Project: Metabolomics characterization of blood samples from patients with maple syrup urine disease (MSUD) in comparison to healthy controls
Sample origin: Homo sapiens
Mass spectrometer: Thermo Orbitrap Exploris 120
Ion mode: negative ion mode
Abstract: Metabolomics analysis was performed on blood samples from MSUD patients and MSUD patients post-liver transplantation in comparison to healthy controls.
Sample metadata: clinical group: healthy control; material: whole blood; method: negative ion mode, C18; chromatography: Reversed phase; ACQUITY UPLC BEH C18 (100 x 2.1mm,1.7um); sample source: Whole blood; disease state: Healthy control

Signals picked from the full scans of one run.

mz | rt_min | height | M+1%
171.0279 | 3.13 | 4.6e4 | -
90.8427 | 3.13 | 6.6e5 | -
775.5967 | 3.13 | 1.1e5 | -
810.5674 | 3.13 | 8.4e4 | -
204.1459 | 3.13 | 8.4e4 | -
780.5180 | 3.13 | 5.8e4 | -
283.2541 | 3.13 | 5.4e4 | -
580.5033 | 3.13 | 5.2e4 | -
819.5503 | 3.14 | 6.0e5 | 47
789.6128 | 3.14 | 4.4e5 | 51
792.5312 | 3.14 | 1.7e5 | -
89.2854 | 3.14 | 1.1e5 | -
817.5288 | 3.14 | 9.0e4 | -
488.3795 | 3.14 | 7.2e4 | -
108.0316 | 3.14 | 5.0e4 | -
521.3849 | 3.14 | 4.5e4 | -
804.5669 | 3.14 | 7.5e5 | -
493.3359 | 3.14 | 2.6e5 | -
389.3426 | 3.14 | 7.2e4 | -
462.3671 | 3.14 | 6.1e4 | -
799.5608 | 3.14 | 5.8e4 | -
663.5205 | 3.14 | 5.5e4 | -
122.0234 | 3.14 | 5.3e4 | -
884.5636 | 3.15 | 2.0e5 | -
481.4263 | 3.15 | 8.2e4 | -
341.1962 | 3.15 | 8.1e4 | -
830.4979 | 3.15 | 4.0e5 | 52
810.5673 | 3.15 | 1.0e5 | -
699.4782 | 3.15 | 5.1e4 | -
120.0316 | 3.16 | 4.9e5 | -
856.5129 | 3.16 | 8.5e4 | 55
845.6688 | 3.16 | 5.0e4 | -
754.5026 | 3.16 | 4.8e4 | -
127.0013 | 3.16 | 7.7e5 | -
688.4924 | 3.16 | 2.9e5 | 48
777.5919 | 3.16 | 1.8e5 | -
651.5209 | 3.16 | 1.2e5 | -
934.7283 | 3.16 | 9.5e4 | 48
794.5319 | 3.16 | 9.3e4 | -
850.5974 | 3.16 | 8.9e4 | -
494.3394 | 3.16 | 8.6e4 | -
507.3813 | 3.16 | 6.5e4 | -
241.1809 | 3.16 | 4.4e4 | -
898.5792 | 3.17 | 5.3e5 | -
559.4735 | 3.17 | 5.0e5 | 44
824.5811 | 3.17 | 4.5e5 | 48
780.5917 | 3.17 | 1.6e5 | 65
672.5574 | 3.17 | 1.3e5 | -
914.5524 | 3.17 | 1.0e5 | 59
889.5094 | 3.17 | 6.0e4 | -
353.2156 | 3.17 | 5.6e4 | -
551.4682 | 3.17 | 5.3e4 | -
325.3113 | 3.18 | 1.3e5 | -
683.1013 | 3.18 | 8.0e4 | -
900.5373 | 3.18 | 5.4e4 | 91
311.9815 | 3.18 | 5.3e4 | -
220.9602 | 3.18 | 4.9e4 | -
120.0316 | 3.18 | 5.3e5 | -
768.5545 | 3.18 | 2.4e5 | -
82.2808 | 3.18 | 1.9e5 | -
791.5422 | 3.18 | 1.6e5 | -
507.3708 | 3.18 | 9.3e4 | -
673.5607 | 3.18 | 7.3e4 | -
299.1491 | 3.18 | 5.0e4 | -
465.3332 | 3.18 | 4.8e4 | -
675.5323 | 3.18 | 4.7e4 | -
187.0612 | 3.18 | 4.5e4 | -
652.5241 | 3.18 | 6.7e4 | -
816.6392 | 3.18 | 6.4e4 | -
533.4578 | 3.18 | 6.1e4 | -
202.0384 | 3.19 | 2.3e5 | -
239.1289 | 3.19 | 4.8e4 | -
158.9391 | 3.19 | 7.1e5 | -
844.6621 | 3.19 | 1.4e5 | 33
201.0420 | 3.19 | 5.7e4 | -
762.5223 | 3.19 | 5.6e4 | -
174.9547 | 3.19 | 5.5e4 | -
212.9792 | 3.19 | 5.3e4 | -
808.5493 | 3.19 | 5.0e4 | -
760.5130 | 3.20 | 4.8e5 | -
900.5856 | 3.20 | 9.9e4 | -
623.5733 | 3.20 | 7.9e4 | -
277.1809 | 3.20 | 5.5e4 | -
802.5978 | 3.20 | 1.4e5 | -
577.4146 | 3.20 | 7.7e4 | -
82.3923 | 3.20 | 7.7e4 | -
173.9548 | 3.20 | 4.8e4 | -
283.2541 | 3.21 | 7.2e4 | -
439.3794 | 3.21 | 2.8e5 | -
351.3269 | 3.21 | 2.6e5 | 25
854.6264 | 3.21 | 1.4e5 | 58
529.4264 | 3.21 | 1.4e5 | 47
680.5555 | 3.21 | 1.2e5 | -
383.3532 | 3.21 | 6.1e4 | -
213.1496 | 3.21 | 5.3e4 | -
127.0013 | 3.22 | 7.7e5 | -
775.5480 | 3.22 | 3.8e5 | -
843.6594 | 3.22 | 2.4e5 | -
822.5272 | 3.22 | 9.0e4 | 53
239.0674 | 3.22 | 5.5e4 | -
134.0108 | 3.22 | 4.9e4 | -
79.3902 | 3.22 | 2.1e5 | -
796.5114 | 3.22 | 9.4e4 | -
582.5102 | 3.22 | 8.9e4 | -
803.6011 | 3.22 | 7.2e4 | -
829.6438 | 3.22 | 5.8e4 | -
162.0296 | 3.22 | 5.3e4 | -
79.5017 | 3.23 | 7.3e4 | -
881.5183 | 3.23 | 4.9e4 | -
127.0013 | 3.23 | 7.7e5 | -
820.6415 | 3.23 | 2.4e5 | -
817.6435 | 3.23 | 9.0e4 | -
885.5682 | 3.23 | 6.5e4 | -
435.3844 | 3.23 | 5.8e4 | -
761.5168 | 3.23 | 2.2e5 | -
409.3688 | 3.23 | 6.8e4 | -
201.0420 | 3.23 | 5.1e4 | -
411.3481 | 3.23 | 4.9e4 | -
440.3827 | 3.24 | 9.0e4 | -
474.3625 | 3.24 | 8.7e4 | -
116.9345 | 3.24 | 5.7e4 | -
797.5147 | 3.24 | 5.0e4 | -
716.5219 | 3.25 | 4.0e5 | -
83.1703 | 3.25 | 3.0e5 | -
653.5365 | 3.25 | 1.5e5 | -
724.5002 | 3.25 | 1.4e5 | -
933.7254 | 3.25 | 1.1e5 | -
856.5131 | 3.25 | 8.9e4 | -
850.6336 | 3.25 | 7.8e4 | -
482.2544 | 3.25 | 5.5e4 | -
856.6003 | 3.25 | 5.4e4 | -
450.3155 | 3.25 | 4.5e4 | -
78.9189 | 3.25 | 8.1e5 | -
679.5521 | 3.25 | 2.2e5 | -
854.5917 | 3.25 | 2.2e5 | -
283.2548 | 3.25 | 6.3e4 | -
651.4480 | 3.25 | 6.0e4 | -
896.6384 | 3.25 | 5.9e4 | -
288.9942 | 3.25 | 5.9e4 | -
699.4778 | 3.25 | 4.6e4 | -
829.5797 | 3.26 | 4.3e5 | -
925.5960 | 3.26 | 6.9e4 | -
168.0303 | 3.26 | 5.9e4 | -
83.2818 | 3.26 | 1.2e5 | -
187.0612 | 3.26 | 5.0e4 | -
725.5030 | 3.26 | 4.6e4 | -
158.9391 | 3.27 | 7.3e5 | -
774.5445 | 3.27 | 6.6e5 | -
134.8947 | 3.27 | 4.3e5 | -
723.4974 | 3.27 | 3.4e5 | -
887.5654 | 3.27 | 3.2e5 | -
807.5016 | 3.27 | 1.2e5 | -
665.5364 | 3.27 | 5.5e4 | -
185.0819 | 3.27 | 5.2e4 | -
724.5194 | 3.27 | 7.7e5 | -
855.5953 | 3.27 | 1.3e5 | -
770.5344 | 3.27 | 6.5e4 | -
891.6789 | 3.27 | 1.6e5 | 75
93.6219 | 3.27 | 1.6e5 | -
804.5166 | 3.27 | 1.5e5 | -
93.7334 | 3.27 | 7.1e4 | -
831.5350 | 3.27 | 5.8e4 | -
143.0212 | 3.27 | 5.7e4 | -
822.4384 | 3.27 | 5.7e4 | -
813.6128 | 3.27 | 4.4e4 | -
806.4980 | 3.28 | 3.0e5 | -
238.9688 | 3.28 | 5.7e4 | -
217.0504 | 3.28 | 4.6e4 | -
78.9189 | 3.28 | 8.1e5 | -
725.5219 | 3.28 | 1.6e5 | -
910.5789 | 3.28 | 4.4e4 | -
654.5397 | 3.29 | 5.7e4 | -
127.0013 | 3.29 | 7.5e5 | -
80.2796 | 3.29 | 3.6e5 | -
701.5126 | 3.29 | 1.5e5 | 41
80.3911 | 3.29 | 1.4e5 | -
830.5322 | 3.29 | 1.2e5 | -
377.3425 | 3.29 | 1.1e5 | -
87.3926 | 3.29 | 8.0e4 | -
83.3943 | 3.29 | 5.9e4 | -
187.1340 | 3.29 | 5.9e4 | -
144.0316 | 3.29 | 4.7e4 | -
84.6206 | 3.30 | 3.1e5 | -
845.5670 | 3.30 | 1.3e5 | 46
161.9136 | 3.30 | 5.5e4 | -
159.0663 | 3.30 | 5.1e4 | -
805.5198 | 3.30 | 8.4e4 | -
785.5087 | 3.30 | 7.5e4 | -
157.0870 | 3.30 | 7.3e4 | -
841.5788 | 3.30 | 5.3e4 | -
809.5142 | 3.30 | 5.3e4 | -
790.5006 | 3.30 | 4.7e4 | -
810.5090 | 3.31 | 1.4e5 | -
411.3481 | 3.31 | 4.5e4 | -
419.3532 | 3.31 | 8.2e4 | -
773.5814 | 3.32 | 2.0e5 | -
924.5948 | 3.32 | 1.1e5 | -
755.5827 | 3.32 | 6.6e4 | -
173.0819 | 3.32 | 6.6e4 | -
283.2743 | 3.32 | 5.2e4 | -
